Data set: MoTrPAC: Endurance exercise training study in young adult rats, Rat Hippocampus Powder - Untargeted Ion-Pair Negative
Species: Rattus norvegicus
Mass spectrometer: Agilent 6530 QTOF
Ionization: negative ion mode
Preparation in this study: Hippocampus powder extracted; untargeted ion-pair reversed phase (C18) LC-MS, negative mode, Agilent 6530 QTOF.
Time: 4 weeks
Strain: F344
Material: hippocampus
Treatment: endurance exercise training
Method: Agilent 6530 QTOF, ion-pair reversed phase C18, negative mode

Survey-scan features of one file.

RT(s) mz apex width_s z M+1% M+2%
820 744.046 1.4e3 24 - - -
820 816.054 1.4e3 22 - - -
820 844.067 1.2e3 9 - - -
820 928.054 1.0e3 17 - - -
821 362.158 3.4e3 6 - - -
821 741.043 2.7e3 41 - - -
821 809.050 2.4e3 24 - - -
821 785.046 2.1e3 42 1 59 -
821 359.185 2.0e3 5 - - -
821 739.036 1.9e3 20 - - -
821 863.070 1.6e3 14 - - -
821 907.059 1.5e3 37 - - -
821 703.034 1.4e3 10 - - -
821 724.041 1.3e3 22 - - -
821 883.073 1.3e3 10 - - -
821 806.065 1.2e3 12 - - -
821 718.034 1.1e3 10 - - -
821 444.162 1.1e3 4 - - -
821 890.073 1.0e3 8 - - -
822 727.034 2.7e3 20 - - -
822 789.049 2.2e3 28 - - -
822 850.058 1.6e3 20 - - -
822 726.041 1.6e3 30 - - -
822 826.044 1.6e3 47 - - -
822 802.040 1.5e3 7 - - -
822 778.051 1.5e3 25 - - -
822 687.024 1.5e3 11 - - -
822 599.009 1.5e3 13 - - -
822 784.053 1.4e3 22 - - -
822 893.060 1.3e3 6 - - -
822 852.056 1.2e3 25 - - -
822 661.067 1.1e3 8 - - -
822 931.075 1.0e3 10 1 69 -
822 942.068 8.9e2 7 - - -
823 797.047 2.4e3 34 1 72 -
823 845.062 2.1e3 22 - - -
823 854.052 1.8e3 23 1 75 80
823 792.050 1.5e3 20 - - -
823 768.050 1.4e3 35 - - -
823 735.051 1.4e3 16 - - -
823 848.055 1.4e3 12 - - -
823 750.050 1.2e3 15 - - -
823 587.017 1.0e3 14 - - -
823 668.069 9.0e2 8 - - -
824 815.050 2.1e3 44 1 58 -
824 757.525 1.8e3 8 1 52 -
824 780.051 1.8e3 21 - - -
824 763.038 1.8e3 35 - - -
824 853.054 1.7e3 19 - - -
824 705.033 1.6e3 12 - - -
824 804.052 1.5e3 17 - - -
824 655.018 1.5e3 19 - - -
824 881.055 1.5e3 47 - - -
824 645.026 1.4e3 17 - - -
824 500.250 1.3e3 4 - - -
824 828.051 1.3e3 13 - - -
824 770.053 1.3e3 22 - - -
824 782.063 1.2e3 7 - - -
824 736.052 1.2e3 18 - - -
824 742.041 1.2e3 8 - - -
824 641.017 1.2e3 10 - - -
824 918.058 1.0e3 15 - - -
824 904.057 9.8e2 13 - - -
825 821.060 2.0e3 15 1 76 -
825 753.041 1.6e3 15 - - -
825 870.067 1.6e3 20 - - -
825 897.056 1.6e3 15 - - -
825 710.041 1.5e3 14 - - -
825 651.026 1.5e3 15 - - -
825 766.049 1.3e3 18 - - -
825 808.055 1.3e3 13 - - -
825 864.059 1.3e3 39 - - -
825 886.061 1.2e3 25 - - -
825 922.071 1.1e3 13 - - -
825 776.050 1.1e3 8 - - -
825 914.074 9.6e2 30 - - -
825 956.053 9.1e2 10 - - -
826 811.051 2.2e3 38 - - -
826 729.039 1.8e3 50 - - -
826 835.569 1.6e3 6 - - -
826 679.025 1.5e3 7 1 60 -
826 879.068 1.5e3 8 - - -
826 925.646 1.4e3 4 - - -
826 762.054 1.3e3 41 - - -
826 887.065 1.3e3 7 1 88 -
826 774.049 1.2e3 31 - - -
826 567.389 1.2e3 5 - - -
826 982.018 1.2e3 10 - - -
826 734.051 1.1e3 6 - - -
827 995.660 2.3e3 4 1 91 74
827 819.059 1.8e3 19 - - -
827 804.527 1.7e3 5 - - -
827 761.037 1.7e3 19 1 76 -
827 782.481 1.7e3 7 1 54 -
827 699.027 1.7e3 14 1 52 -
827 895.075 1.6e3 11 1 71 -
827 721.037 1.4e3 6 - - -
827 830.061 1.4e3 8 - - -
827 747.028 1.3e3 16 - - -
827 665.022 1.3e3 8 - - -
827 689.034 1.3e3 18 - - -
827 740.038 1.2e3 8 - - -
827 872.057 1.2e3 32 - - -
827 903.053 1.2e3 10 - - -
827 925.080 1.2e3 10 - - -
827 894.062 1.2e3 27 - - -
827 917.068 1.2e3 11 - - -
827 832.593 1.1e3 5 - - -
827 793.524 1.1e3 6 - - -
827 63.993 9.4e2 7 - - -
828 401.899 2.5e3 81 - - -
828 796.497 2.2e3 7 1 50 -
828 832.065 1.6e3 27 - - -
828 685.024 1.5e3 18 - - -
828 695.028 1.4e3 10 - - -
828 800.062 1.3e3 7 - - -
828 673.019 1.2e3 12 - - -
828 882.075 1.2e3 17 - - -
828 875.053 1.2e3 14 - - -
828 728.037 1.2e3 5 - - -
828 706.040 1.0e3 8 - - -
828 617.013 9.4e2 5 - - -
829 810.052 1.6e3 13 - - -
829 835.048 1.5e3 9 - - -
829 1123.000 1.4e3 40 - - -
829 862.063 1.4e3 15 - - -
829 836.056 1.3e3 10 - - -
829 826.057 1.3e3 11 - - -
829 813.038 1.3e3 12 - - -
829 643.022 1.2e3 13 - - -
829 898.066 1.1e3 22 - - -
829 934.064 1.1e3 21 - - -
830 868.066 2.4e3 40 - - -
830 779.039 1.6e3 13 - - -
830 789.041 1.4e3 11 - - -
830 738.051 1.4e3 17 - - -
830 862.076 1.4e3 8 - - -
830 840.051 1.4e3 43 - - -
830 816.058 1.3e3 15 - - -
830 776.032 1.2e3 8 - - -
830 712.035 1.1e3 9 - - -
830 890.072 1.0e3 15 - - -
830 913.055 1.0e3 8 - - -
831 760.048 2.2e3 9 - - -
831 795.036 2.1e3 5 - - -
831 496.305 2.0e3 6 - - -
831 803.051 1.9e3 13 - - -
831 812.050 1.8e3 7 - - -
831 802.055 1.5e3 16 - - -
831 711.022 1.5e3 12 - - -
831 627.023 1.3e3 15 - - -
831 721.024 1.3e3 8 - - -
831 708.048 1.1e3 8 - - -
831 880.079 1.0e3 11 - - -
832 1081.718 4.3e3 41 - - -
832 751.031 2.1e3 7 - - -
832 790.053 1.5e3 24 - - -
832 820.044 1.3e3 7 - - -
832 880.061 1.1e3 12 - - -
832 982.039 1.1e3 11 - - -
832 910.063 1.1e3 15 - - -
832 784.062 1.1e3 6 - - -
832 671.027 1.1e3 11 - - -
832 694.042 1.1e3 14 - - -
832 863.054 1.1e3 4 - - -
832 633.019 9.4e2 12 - - -
832 948.068 9.0e2 14 - - -
833 834.055 1.6e3 46 - - -
833 781.039 1.6e3 9 - - -
833 287.121 1.5e3 4 - - -
833 717.023 1.5e3 7 - - -
833 675.030 1.4e3 10 - - -
833 824.058 1.3e3 29 - - -
833 775.033 1.2e3 14 - - -
833 794.056 1.2e3 6 - - -
833 921.044 9.4e2 9 - - -
833 707.046 9.3e2 8 - - -
833 1139.050 8.9e2 10 - - -
834 367.213 2.7e3 5 - - -
834 745.032 1.7e3 10 - - -
834 827.049 1.6e3 12 - - -
834 737.029 1.5e3 11 - - -
834 842.052 1.4e3 13 - - -
834 772.054 1.4e3 9 - - -
834 804.059 1.2e3 18 - - -
834 833.041 1.2e3 11 - - -
834 710.045 1.1e3 11 - - -
834 912.058 9.7e2 19 - - -
835 473.220 3.1e3 23 1 33 -
835 806.059 1.3e3 12 - - -
835 797.037 1.3e3 16 - - -
835 821.045 1.2e3 8 - - -
835 840.044 1.2e3 15 - - -
835 860.067 1.2e3 8 - - -
835 786.049 1.1e3 5 - - -
835 1073.037 1.1e3 12 - - -
835 896.052 1.0e3 8 - - -
835 1189.048 9.0e2 8 - - -
836 799.039 1.4e3 8 - - -
836 822.051 1.4e3 17 - - -
